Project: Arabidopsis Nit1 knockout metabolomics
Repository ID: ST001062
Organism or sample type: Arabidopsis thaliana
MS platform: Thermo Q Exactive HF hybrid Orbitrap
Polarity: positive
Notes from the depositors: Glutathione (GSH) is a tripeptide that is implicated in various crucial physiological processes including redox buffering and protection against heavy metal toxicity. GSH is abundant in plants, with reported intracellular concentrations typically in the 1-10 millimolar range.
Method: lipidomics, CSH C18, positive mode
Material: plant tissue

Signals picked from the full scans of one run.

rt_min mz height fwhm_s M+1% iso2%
3.80 408.7736 9.3e5 3 43 -
3.80 545.4570 5.0e5 3 35 -
3.80 214.1022 1.1e6 16 - -
3.80 957.5568 5.0e5 3 44 -
3.80 214.1057 4.9e5 4 - -
3.82 441.2980 5.1e6 3 28 -
3.82 782.4982 2.3e6 3 50 -
3.82 506.4213 1.9e6 6 30 -
3.82 301.1413 1.9e6 3 15 -
3.82 413.2667 9.5e5 4 27 -
3.82 632.3959 8.1e5 2 55 -
3.82 760.5128 5.7e5 3 - -
3.82 795.5027 5.1e5 2 73 -
3.83 710.4777 2.0e6 4 - -
3.83 188.1275 1.5e6 3 - -
3.83 804.5402 1.4e6 3 59 -
3.83 884.5563 1.3e6 3 63 24
3.83 188.1328 9.9e5 3 - -
3.83 188.3782 6.7e5 3 - -
3.83 188.3837 4.9e5 2 - -
3.84 949.5301 5.4e5 2 - -
3.85 956.6316 1.0e6 2 - -
3.85 711.4809 9.3e5 4 28 -
3.85 816.5782 7.5e5 2 46 -
3.85 232.1459 6.3e5 2 - -
3.85 589.4744 5.0e5 1 - -
3.86 826.5967 1.2e6 2 - -
3.87 791.5397 3.3e6 2 - -
3.87 469.2802 1.9e6 3 - -
3.87 729.4933 5.4e6 3 73 -
3.87 146.3600 4.7e6 3 - -
3.87 146.3638 3.4e6 3 - -
3.87 337.2744 3.0e6 3 - -
3.87 602.4772 2.9e6 3 - -
3.87 333.2427 2.8e6 3 - -
3.87 305.2114 2.4e6 3 - -
3.87 353.2690 2.2e6 2 - -
3.87 146.6110 2.1e6 3 - -
3.87 515.3741 1.9e6 3 - -
3.87 146.6144 1.6e6 3 - -
3.87 834.6136 1.5e6 3 - -
3.87 128.0621 1.0e6 3 - -
3.88 233.1903 2.8e6 3 - -
3.88 309.2426 2.5e6 2 - -
3.88 764.1331 2.3e6 2 - -
3.88 475.3426 2.3e6 3 - -
3.88 215.1797 2.2e6 3 - -
3.88 489.3577 1.0e6 2 - -
3.88 131.0856 9.1e5 3 - -
3.90 597.4874 3.0e6 2 - -
3.90 261.2215 1.7e6 3 - -
3.90 501.3587 1.2e6 3 - -
3.90 753.3097 8.9e5 2 - -
3.90 503.3738 5.7e5 3 - -
3.91 711.4809 1.6e6 2 - -
3.91 215.0881 5.7e5 2 - -
3.93 184.0735 2.8e6 3 - -
3.94 238.6573 5.5e6 3 19 -
3.94 238.9002 5.0e6 3 - -
3.94 595.4730 4.4e6 3 - -
3.94 238.9080 3.3e6 3 - -
3.94 775.5372 2.0e6 3 52 -
3.94 710.4770 2.5e6 4 - -
3.94 304.2129 1.6e6 3 - -
3.94 757.5274 1.3e6 3 66 -
3.95 232.1199 1.1e6 19 - -
3.95 830.5567 9.5e5 2 - -
3.95 153.3679 7.1e5 2 - -
3.96 826.5957 2.1e6 3 49 -
3.96 982.6469 2.1e6 3 53 -
3.96 794.5707 6.4e5 2 - -
3.96 411.7862 3.5e6 2 52 -
3.96 591.4992 1.8e6 3 53 -
3.96 413.8022 7.5e5 3 76 -
3.97 208.6313 1.6e6 2 - -
3.97 208.6375 1.1e6 2 - -
3.97 792.5258 9.5e5 2 - -
3.98 752.5320 3.1e6 3 42 -
3.98 214.0778 1.1e6 3 - -
3.98 236.0743 8.8e5 2 - -
3.98 793.5296 7.8e5 2 - -
3.99 415.2250 1.9e6 3 29 -
3.99 489.2627 6.4e5 3 - -
3.99 142.8654 4.4e6 3 - -
3.99 190.1304 3.9e6 3 - -
3.99 142.8691 2.9e6 3 - -
3.99 190.3755 2.7e6 3 - -
3.99 311.2587 1.9e6 2 - -
3.99 143.1162 1.8e6 3 - -
3.99 190.3811 1.7e6 3 - -
3.99 185.8683 1.5e6 3 - -
3.99 465.2618 1.3e6 2 - -
3.99 143.1198 1.1e6 3 - -
3.99 630.5105 9.8e5 3 - -
3.99 185.8736 9.0e5 3 - -
3.99 786.7981 8.4e5 2 - -
3.99 447.2513 8.0e5 2 - -
3.99 186.1194 7.0e5 3 - -
3.99 190.6265 6.9e5 2 - -
4.00 765.4737 2.9e6 6 56 -
